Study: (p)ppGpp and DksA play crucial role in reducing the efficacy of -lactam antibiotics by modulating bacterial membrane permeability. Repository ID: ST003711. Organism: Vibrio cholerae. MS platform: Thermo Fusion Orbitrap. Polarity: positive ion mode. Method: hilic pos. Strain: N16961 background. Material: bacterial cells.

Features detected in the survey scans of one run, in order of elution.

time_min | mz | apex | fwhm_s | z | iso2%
6.71 | 88.076 | 6.0e4 | 340 | - | -
6.71 | 527.158 | 5.5e4 | 7 | - | -
6.71 | 487.166 | 5.4e4 | 7 | - | -
6.71 | 679.065 | 4.9e4 | 7 | - | -
6.71 | 325.113 | 4.5e4 | 7 | - | -
6.71 | 505.176 | 3.5e4 | 7 | - | -
6.71 | 617.065 | 3.4e4 | 7 | - | -
6.71 | 663.091 | 2.2e4 | 7 | - | -
6.71 | 371.316 | 1.9e4 | 131 | - | -
6.71 | 418.230 | 1.8e4 | 7 | - | -
6.71 | 601.091 | 1.8e4 | 7 | - | -
6.71 | 619.062 | 1.6e4 | 7 | - | -
6.71 | 276.155 | 9.4e3 | 7 | - | -
6.71 | 170.096 | 6.8e3 | 43 | - | -
6.71 | 241.031 | 6.3e3 | 7 | - | -
6.71 | 114.066 | 6.1e3 | 28 | - | -
6.74 | 322.295 | 2.9e4 | 361 | - | -
6.74 | 168.150 | 2.0e4 | 14 | - | -
6.74 | 330.766 | 8.2e3 | 27 | - | -
6.74 | 422.671 | 7.5e3 | 27 | - | -
6.74 | 118.094 | 6.2e3 | 32 | - | -
6.77 | 291.217 | 4.5e4 | 366 | - | -
6.77 | 288.782 | 2.0e4 | 35 | - | -
6.77 | 360.717 | 2.0e4 | 34 | - | -
6.77 | 131.082 | 1.5e4 | 67 | - | -
6.77 | 247.227 | 1.4e4 | 101 | - | -
6.77 | 272.808 | 1.3e4 | 34 | - | -
6.77 | 328.769 | 1.1e4 | 32 | - | -
6.77 | 252.181 | 8.5e3 | 50 | - | -
6.77 | 125.107 | 7.0e3 | 53 | - | -
6.77 | 125.071 | 6.4e3 | 41 | - | -
6.77 | 402.702 | 6.4e3 | 23 | - | -
6.77 | 394.347 | 5.6e3 | 18 | - | -
6.80 | 346.740 | 1.9e4 | 30 | - | -
6.80 | 71.086 | 1.1e4 | 115 | - | -
6.80 | 418.676 | 8.9e3 | 30 | - | -
6.80 | 139.915 | 8.0e3 | 41 | - | -
6.80 | 248.186 | 6.2e3 | 21 | - | -
6.83 | 270.810 | 3.1e4 | 32 | - | -
6.83 | 178.036 | 1.3e4 | 137 | - | -
6.83 | 420.673 | 1.2e4 | 30 | - | -
6.83 | 480.676 | 9.7e3 | 30 | - | -
6.83 | 309.108 | 9.2e3 | 11 | - | -
6.83 | 129.139 | 8.2e3 | 39 | - | -
6.83 | 122.071 | 7.6e3 | 9 | - | -
6.83 | 263.249 | 7.4e3 | 53 | - | -
6.83 | 323.299 | 6.3e3 | 25 | - | -
6.83 | 382.717 | 5.6e3 | 25 | - | -
6.86 | 237.090 | 5.5e4 | 9 | - | -
6.86 | 464.143 | 2.6e4 | 74 | - | -
6.86 | 180.904 | 2.6e4 | 34 | - | -
6.86 | 277.265 | 1.9e4 | 69 | - | -
6.86 | 199.169 | 1.5e4 | 96 | - | -
6.86 | 275.046 | 1.3e4 | 7 | - | -
6.86 | 141.164 | 1.3e4 | 137 | - | -
6.86 | 276.253 | 8.7e3 | 53 | - | -
6.86 | 444.699 | 8.1e3 | 28 | - | -
6.86 | 404.699 | 7.4e3 | 25 | - | -
6.86 | 289.237 | 7.4e3 | 46 | - | -
6.86 | 284.295 | 6.8e3 | 37 | - | -
6.86 | 468.679 | 6.2e3 | 14 | - | -
6.86 | 290.813 | 5.9e3 | 23 | - | -
6.86 | 438.644 | 5.9e3 | 20 | - | -
6.89 | 127.123 | 2.4e4 | 41 | - | -
6.89 | 259.227 | 1.4e4 | 137 | - | -
6.89 | 175.133 | 1.3e4 | 83 | - | -
6.89 | 292.793 | 1.1e4 | 27 | - | -
6.89 | 89.060 | 8.3e3 | 64 | - | -
6.89 | 98.071 | 8.0e3 | 34 | - | -
6.89 | 195.123 | 7.9e3 | 46 | - | -
6.89 | 172.153 | 7.8e3 | 51 | - | -
6.89 | 327.008 | 7.4e3 | 39 | - | -
6.89 | 173.092 | 5.6e3 | 21 | - | -
6.89 | 199.039 | 5.6e3 | 9 | - | -
6.92 | 191.103 | 6.5e4 | 9 | - | -
6.92 | 667.229 | 6.4e4 | 5 | - | -
6.92 | 279.272 | 3.9e4 | 140 | - | -
6.92 | 689.211 | 3.4e4 | 5 | - | -
6.92 | 779.118 | 2.1e4 | 7 | - | -
6.92 | 101.060 | 1.4e4 | 229 | - | -
6.92 | 445.120 | 1.4e4 | 55 | - | -
6.92 | 254.836 | 1.3e4 | 30 | - | -
6.92 | 229.059 | 1.3e4 | 7 | - | -
6.92 | 99.081 | 7.7e3 | 57 | - | -
6.92 | 427.378 | 5.8e3 | 34 | - | -
6.92 | 494.606 | 5.7e3 | 14 | - | -
6.95 | 293.288 | 3.6e4 | 131 | - | -
6.95 | 128.071 | 3.3e4 | 11 | - | -
6.95 | 149.023 | 3.0e4 | 122 | - | -
6.95 | 289.274 | 2.3e4 | 120 | - | -
6.95 | 391.284 | 1.4e4 | 97 | - | -
6.95 | 107.070 | 1.3e4 | 92 | - | -
6.95 | 148.657 | 1.3e4 | 32 | - | -
6.95 | 336.691 | 1.2e4 | 23 | - | -
6.95 | 246.784 | 1.1e4 | 21 | - | -
6.95 | 283.224 | 1.1e4 | 50 | - | -
6.95 | 104.992 | 9.5e3 | 53 | - | -
6.95 | 386.694 | 8.9e3 | 18 | - | -
6.95 | 290.269 | 7.7e3 | 55 | - | -
6.95 | 338.688 | 7.5e3 | 25 | - | -
